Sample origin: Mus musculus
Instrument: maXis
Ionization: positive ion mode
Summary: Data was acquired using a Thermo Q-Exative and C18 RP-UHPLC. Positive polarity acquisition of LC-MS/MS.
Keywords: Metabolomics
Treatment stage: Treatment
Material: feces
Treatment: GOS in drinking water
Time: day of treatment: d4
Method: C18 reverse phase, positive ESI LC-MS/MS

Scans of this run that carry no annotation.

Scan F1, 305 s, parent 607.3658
96.8872 : 2
120.0645 : 2
173.1366 : 1
175.1103 : 3
180.1056 : 2
198.1258 : 1
229.1283 : 2
277.2252 : 2
303.1910 : 2
336.6569 : 2
341.2078 : 2
355.2608 : 2
369.2054 : 2
386.1856 : 2
413.2658 : 4
414.2720 : 2
430.2685 : 2
431.2722 : 2
447.7647 : 2
455.1693 : 1
471.2696 : 2
535.3439 : 46
536.3481 : 12
537.3477 : 4
602.4531 : 2
605.3676 : 2
605.4003 : 2
607.3654 : 100

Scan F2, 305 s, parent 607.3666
89.0397 : 1
120.0801 : 2
162.0547 : 1
168.1040 : 1
180.1054 : 2
263.1439 : 2
277.2169 : 3
278.2144 : 2
287.1549 : 2
295.2090 : 1
301.1490 : 2
329.1742 : 1
335.1892 : 2
351.2202 : 2
353.2358 : 2
354.2372 : 2
369.2336 : 1
413.2660 : 3
449.2173 : 1
489.2870 : 2
535.3436 : 40
536.3479 : 12
537.3544 : 3
538.3582 : 2
567.2813 : 1
605.3194 : 2
605.3579 : 2
607.3669 : 100

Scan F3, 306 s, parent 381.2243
93.0725 : 12
121.0621 : 10
131.0850 : 10
135.0796 : 11
135.1182 : 13
136.0771 : 10
147.0453 : 10
151.1158 : 11
165.0893 : 19
177.0905 : 13
178.0372 : 11
205.1603 : 11
233.1389 : 11
299.1033 : 15
301.1791 : 12
301.2138 : 31
302.2117 : 10
319.1936 : 15
319.2208 : 11
321.2372 : 10
335.1875 : 12
349.2173 : 13
361.2856 : 12
363.2171 : 14
363.2520 : 17
379.2125 : 13
379.2417 : 12
381.2261 : 100

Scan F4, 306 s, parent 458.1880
93.0704 : 3
95.0860 : 5
144.1000 : 3
145.1031 : 5
147.1129 : 3
159.1191 : 4
162.1119 : 3
269.2218 : 6
272.1803 : 3
287.0638 : 3
302.1827 : 3
315.1664 : 3
317.1779 : 41
318.1854 : 12
333.1505 : 6
333.1771 : 3
334.1586 : 5
335.1893 : 100
336.1924 : 25
337.1985 : 6
345.1945 : 3
351.1591 : 4
352.1708 : 3
353.2001 : 54
354.2036 : 11
355.2032 : 5
369.2000 : 3
455.3118 : 3

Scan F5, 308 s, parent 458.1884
105.0735 : 4
112.1101 : 5
146.1086 : 4
147.1163 : 6
159.1176 : 5
185.0926 : 4
186.0923 : 4
197.0473 : 5
225.1199 : 4
251.0995 : 5
269.2210 : 4
295.2038 : 4
299.1776 : 4
317.1771 : 51
318.1840 : 9
319.1851 : 4
331.1313 : 5
333.1730 : 5
335.1897 : 100
336.1920 : 29
352.1821 : 4
353.2003 : 56
354.1997 : 10
356.2006 : 4
387.2101 : 5
455.2605 : 5
455.3062 : 4
456.3027 : 4

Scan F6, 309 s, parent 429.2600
86.0968 : 11
117.0709 : 11
135.0807 : 9
145.0986 : 10
149.0938 : 11
159.1190 : 8
161.1318 : 8
171.1189 : 9
173.1324 : 19
181.1060 : 7
183.1172 : 9
187.1145 : 10
197.1310 : 8
201.1612 : 10
213.1699 : 10
252.1928 : 7
253.1969 : 7
285.1935 : 7
294.1798 : 8
296.1197 : 8
303.2329 : 9
331.2276 : 9
338.6551 : 8
411.2476 : 7
413.2238 : 8
427.2253 : 8
427.2551 : 7
429.2618 : 100

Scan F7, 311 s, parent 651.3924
173.1349 : 7
175.0839 : 5
180.1014 : 7
291.1902 : 6
321.7325 : 6
323.1890 : 6
330.2064 : 6
336.2265 : 7
337.2325 : 7
353.1988 : 7
356.2674 : 6
393.2271 : 6
403.4701 : 5
447.3021 : 5
450.1994 : 5
462.7969 : 6
487.2675 : 7
488.2766 : 6
494.1890 : 5
561.7111 : 6
567.2339 : 13
568.2301 : 8
579.3688 : 18
580.3720 : 7
584.3665 : 5
585.2334 : 7
649.4160 : 7
651.3907 : 100

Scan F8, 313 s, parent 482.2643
86.0930 : 3
109.1014 : 4
119.0722 : 3
128.0714 : 3
152.1043 : 3
158.0956 : 9
160.0754 : 4
169.1350 : 4
176.1064 : 14
177.1094 : 4
188.1421 : 8
203.1222 : 3
237.1012 : 3
245.1631 : 5
279.1678 : 5
289.1900 : 10
317.1799 : 43
318.1789 : 14
335.1891 : 100
336.1923 : 24
337.1926 : 5
351.1876 : 3
353.2004 : 53
354.2052 : 10
355.2011 : 7
463.2321 : 6
465.2444 : 3
479.2567 : 5

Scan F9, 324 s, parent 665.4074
84.0869 : 1
104.1084 : 1
120.0942 : 1
121.1036 : 1
125.0958 : 2
135.0819 : 2
173.0958 : 1
213.1303 : 1
241.1440 : 1
342.0604 : 1
361.2129 : 1
391.9497 : 1
443.2469 : 1
471.2770 : 5
472.2770 : 2
489.2946 : 2
536.2256 : 1
551.2387 : 2
569.2427 : 2
587.2600 : 1
593.3859 : 27
593.4589 : 2
594.3885 : 7
595.3868 : 1
596.4160 : 1
622.0374 : 1
663.3736 : 2
665.4081 : 100

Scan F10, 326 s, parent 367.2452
120.0798 : 9
135.1142 : 8
149.1355 : 8
153.0525 : 7
158.0708 : 9
158.1033 : 7
158.9379 : 7
176.0507 : 7
184.0365 : 9
185.0952 : 7
193.9563 : 9
194.0283 : 7
195.1458 : 7
201.0297 : 7
202.0598 : 8
218.1238 : 7
229.0772 : 11
257.0747 : 7
277.0681 : 7
283.1291 : 8
285.2169 : 7
288.1385 : 7
309.1288 : 9
314.2211 : 7
322.1274 : 7
336.6642 : 10
365.2586 : 7
367.2446 : 100

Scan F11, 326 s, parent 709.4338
79.0530 : 2
127.0892 : 2
130.0715 : 2
130.1010 : 2
149.0991 : 2
149.1574 : 2
158.1283 : 2
165.0964 : 2
184.1282 : 2
221.1259 : 2
245.1613 : 2
328.3127 : 2
342.1798 : 2
355.2633 : 2
363.2101 : 2
365.2360 : 3
367.2452 : 23
368.2463 : 3
369.1915 : 2
371.1881 : 2
456.1920 : 2
506.2199 : 2
524.9246 : 2
623.0665 : 2
637.4097 : 11
638.4150 : 4
707.4286 : 2
709.4321 : 100

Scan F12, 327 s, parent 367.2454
114.9233 : 8
115.0022 : 9
132.0787 : 8
137.0623 : 8
145.0633 : 8
146.9610 : 10
161.1398 : 11
177.1629 : 12
181.0846 : 9
193.9410 : 8
203.1033 : 8
204.0958 : 12
206.1573 : 9
211.9410 : 9
223.1306 : 8
226.9968 : 13
246.0617 : 8
263.9086 : 9
276.2143 : 10
301.8842 : 8
302.1295 : 8
305.1119 : 9
329.1937 : 9
337.2298 : 8
342.2460 : 11
351.1926 : 9
365.2640 : 14
367.2440 : 100

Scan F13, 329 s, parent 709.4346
107.0910 : 7
126.1007 : 8
129.1030 : 6
131.0962 : 7
135.1398 : 6
169.0953 : 8
200.0924 : 6
213.1236 : 6
265.8501 : 6
285.0526 : 6
303.1379 : 6
305.2477 : 6
311.2227 : 9
335.1949 : 6
346.2519 : 6
352.2144 : 6
355.2281 : 7
365.2658 : 10
367.2445 : 35
371.2038 : 6
395.2881 : 8
404.6813 : 6
583.3077 : 6
598.8582 : 7
637.4041 : 9
637.4716 : 6
707.4088 : 6
709.4313 : 100

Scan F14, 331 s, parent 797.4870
86.0913 : 7
95.0838 : 7
114.0747 : 7
130.1033 : 8
202.0912 : 7
240.0897 : 7
277.2147 : 7
341.2004 : 8
355.2664 : 9
356.1729 : 7
357.2734 : 10
367.2504 : 8
369.1861 : 6
373.2709 : 15
374.2805 : 7
405.1684 : 25
409.2936 : 8
413.2708 : 8
425.2273 : 8
474.7759 : 6
485.2941 : 6
489.3032 : 7
554.7559 : 6
574.0096 : 6
575.2963 : 6
592.9866 : 7
795.4682 : 9
797.4880 : 100

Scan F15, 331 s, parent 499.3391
86.0969 : 10
107.0870 : 18
128.0819 : 9
151.0762 : 11
181.0822 : 11
183.0403 : 9
213.1615 : 9
233.1544 : 15
275.2178 : 9
320.6678 : 10
329.2238 : 12
349.1694 : 17
361.2369 : 11
379.2431 : 12
397.2569 : 21
413.2366 : 15
415.2689 : 10
433.2782 : 12
443.2966 : 10
457.2717 : 9
468.2707 : 9
479.2870 : 11
482.3264 : 10
483.2827 : 10
483.3118 : 9
497.2882 : 15
497.3204 : 34
499.3363 : 100

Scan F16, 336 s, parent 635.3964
132.0902 : 1
158.8615 : 1
170.0853 : 1
171.1201 : 1
175.0996 : 1
232.9991 : 1
242.0738 : 1
246.0373 : 3
251.2060 : 1
262.1030 : 1
275.1911 : 1
317.1150 : 1
321.1514 : 1
350.2109 : 1
353.2016 : 1
357.2084 : 1
369.2753 : 1
413.2887 : 1
430.8445 : 1
453.2539 : 1
462.3174 : 1
463.2329 : 1
463.3162 : 1
563.3749 : 36
564.3784 : 11
565.3765 : 3
633.3246 : 2
635.3968 : 100

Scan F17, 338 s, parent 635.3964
246.0359 : 1
337.2344 : 1
353.2007 : 1
371.2124 : 1
563.3750 : 28
564.3784 : 8
565.3793 : 1
566.3852 : 1
635.3969 : 100

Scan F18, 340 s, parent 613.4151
79.0528 : 6
85.0649 : 6
93.0667 : 6
103.0749 : 18
104.0759 : 9
117.0878 : 17
131.0693 : 100
132.0742 : 21
133.0745 : 8
135.1198 : 5
147.1135 : 7
149.1281 : 9
162.0536 : 20
163.0565 : 8
185.1329 : 6
223.1671 : 8
230.1192 : 6
279.2327 : 7
337.2357 : 6
355.2310 : 7
355.2622 : 6
371.2193 : 6
383.8370 : 6
400.2101 : 9
411.2351 : 6
421.7081 : 6
437.2563 : 6
611.3661 : 12

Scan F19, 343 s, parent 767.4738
95.0852 : 4
129.1032 : 5
145.1029 : 4
149.1339 : 4
293.2430 : 6
309.2588 : 6
333.2097 : 3
337.2491 : 4
355.2594 : 3
356.2666 : 3
361.2337 : 3
373.2724 : 8
373.3097 : 4
375.2174 : 3
376.2113 : 3
377.1917 : 3
379.2051 : 7
379.2386 : 5
379.2780 : 3
391.2797 : 5
395.2133 : 5
396.2099 : 3
413.2650 : 4
414.2671 : 4
565.2077 : 3
695.4519 : 3
696.4526 : 4
767.4739 : 100

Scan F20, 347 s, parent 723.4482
93.0687 : 7
150.1008 : 8
195.1014 : 7
255.1848 : 8
275.2075 : 9
277.2145 : 15
295.2193 : 10
333.2029 : 9
335.2193 : 32
337.2346 : 51
338.2361 : 7
352.2286 : 8
353.2069 : 8
355.2163 : 9
364.2047 : 9
365.2274 : 11
368.1914 : 9
378.8954 : 8
390.1436 : 8
411.2453 : 14
445.2191 : 9
451.2588 : 14
465.3118 : 10
606.3845 : 8
651.4275 : 23
721.4091 : 14
721.4678 : 11
723.4431 : 100

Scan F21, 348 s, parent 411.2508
86.0968 : 2
97.0693 : 2
99.0082 : 2
109.1021 : 2
121.1044 : 2
129.0691 : 2
135.0843 : 2
145.0968 : 2
149.1323 : 2
150.0620 : 2
153.1338 : 2
173.0122 : 2
179.0413 : 2
199.1458 : 3
212.9175 : 2
221.1291 : 2
225.1600 : 2
243.9304 : 2
244.8723 : 2
253.1913 : 2
299.0450 : 2
341.2470 : 2
367.1548 : 2
371.2065 : 2
390.2097 : 2
395.2944 : 3
409.2194 : 2
411.2504 : 100

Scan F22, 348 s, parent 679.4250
95.0856 : 5
129.0985 : 3
263.1352 : 4
286.0870 : 3
295.1183 : 4
303.2260 : 3
337.2354 : 3
355.2578 : 3
359.0975 : 3
368.2489 : 4
383.0668 : 3
414.8300 : 3
438.2057 : 5
456.8293 : 3
460.8150 : 3
471.1440 : 3
477.4997 : 3
479.6829 : 3
481.8797 : 3
488.2940 : 3
505.3127 : 5
561.3111 : 3
563.3806 : 5
580.2223 : 3
607.3928 : 6
621.4213 : 4
677.4159 : 4
679.4238 : 100

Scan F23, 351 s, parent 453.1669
107.0867 : 11
109.0991 : 14
119.0832 : 20
131.0801 : 15
141.0686 : 11
147.1181 : 25
148.1224 : 11
213.1609 : 13
215.1784 : 14
249.0142 : 11
267.1219 : 13
281.1313 : 20
312.2721 : 11
323.8505 : 10
335.1952 : 30
337.2005 : 12
338.2672 : 11
341.1251 : 11
353.2023 : 14
354.8230 : 10
355.2618 : 12
365.1081 : 16
397.3068 : 12
413.2635 : 100
414.2682 : 13
415.2742 : 11
447.2427 : 11
453.1644 : 31

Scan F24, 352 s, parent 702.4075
86.0959 : 3
116.0691 : 6
158.1169 : 3
214.1243 : 2
215.1405 : 3
226.1172 : 3
229.1574 : 4
243.1481 : 3
259.1833 : 2
287.1763 : 14
289.1543 : 3
297.1547 : 4
315.1667 : 4
317.1513 : 3
333.1804 : 100
334.1844 : 21
335.1872 : 6
343.1645 : 3
361.1735 : 5
402.2375 : 4
403.2390 : 3
430.2378 : 2
437.1961 : 8
446.2645 : 6
447.2677 : 3
474.2584 : 15
475.2633 : 6
587.3450 : 6

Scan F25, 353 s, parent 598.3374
128.0508 : 7
146.0601 : 75
147.0643 : 9
147.1165 : 10
157.1026 : 5
159.1163 : 5
162.0553 : 100
163.0582 : 14
187.1477 : 6
190.0500 : 82
191.0520 : 12
195.1376 : 5
199.1474 : 10
208.0603 : 86
209.0636 : 15
209.1316 : 5
225.1628 : 5
227.1434 : 7
227.1799 : 5
245.1519 : 8
254.2001 : 8
328.1651 : 5
335.1840 : 5
337.2527 : 12
355.2626 : 81
355.3135 : 5
356.2671 : 27
357.2680 : 9

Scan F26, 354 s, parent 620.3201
91.0660 : 4
137.0974 : 4
145.1011 : 4
149.0921 : 6
204.9748 : 5
230.0431 : 100
231.0477 : 9
232.0501 : 4
267.9483 : 4
271.9298 : 5
289.9403 : 4
290.9297 : 6
293.2114 : 5
331.9574 : 8
351.9599 : 8
355.2582 : 5
393.9706 : 11
413.2650 : 23
413.9778 : 12
414.2711 : 9
415.9729 : 5
455.9924 : 6
475.9904 : 6
477.9894 : 11
540.0070 : 33
541.0060 : 5
558.0190 : 8
620.3178 : 61

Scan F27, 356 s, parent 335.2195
93.0707 : 12
99.0815 : 13
119.0148 : 13
120.9659 : 16
131.0624 : 14
151.0773 : 19
154.0750 : 14
173.0985 : 12
173.1410 : 13
177.0889 : 22
179.0334 : 14
185.1034 : 13
186.1353 : 13
199.1093 : 14
211.0305 : 15
211.1430 : 13
225.0871 : 13
227.0598 : 14
240.1511 : 12
245.0028 : 14
248.9423 : 12
261.1466 : 12
265.1310 : 16
266.8948 : 13
267.0995 : 13
285.1835 : 14
315.1806 : 12
335.2186 : 100

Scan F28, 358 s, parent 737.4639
91.0602 : 2
129.1010 : 2
135.0866 : 2
148.9584 : 2
158.1209 : 2
183.1155 : 2
277.2130 : 2
293.0763 : 2
326.0726 : 2
333.1837 : 2
341.2026 : 2
348.1632 : 2
361.2669 : 2
369.2016 : 2
370.2086 : 2
422.4767 : 2
428.1713 : 2
437.1894 : 2
477.0090 : 2
506.6990 : 2
622.3575 : 2
665.4464 : 13
666.4445 : 4
668.4445 : 2
701.4062 : 2
734.4059 : 3
734.4835 : 2
737.4658 : 100

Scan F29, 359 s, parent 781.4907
117.0688 : 2
123.0785 : 2
128.0773 : 2
131.0894 : 2
149.0677 : 2
283.0959 : 2
335.2107 : 2
369.1964 : 2
373.2212 : 2
410.2431 : 2
435.6783 : 2
437.1926 : 2
472.3056 : 2
487.8155 : 2
496.2555 : 2
506.6946 : 2
527.3190 : 2
531.2476 : 2
564.5753 : 2
588.2635 : 2
604.9205 : 2
619.8013 : 2
709.4686 : 7
710.4726 : 5
711.4825 : 2
716.5927 : 2
759.2663 : 2
781.4926 : 100

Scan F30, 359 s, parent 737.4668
86.0987 : 2
92.0551 : 2
101.1041 : 2
164.9169 : 2
271.1565 : 2
275.2029 : 2
277.2166 : 3
307.2829 : 2
309.2423 : 2
324.6814 : 3
333.1871 : 3
351.2302 : 2
437.1914 : 3
513.0598 : 2
513.8166 : 2
549.3441 : 2
576.8993 : 2
586.9892 : 2
599.6710 : 2
602.0197 : 2
665.4470 : 10
666.4461 : 2
718.3956 : 2
734.4797 : 2
735.3846 : 3
735.4243 : 2
735.4674 : 3
737.4642 : 100
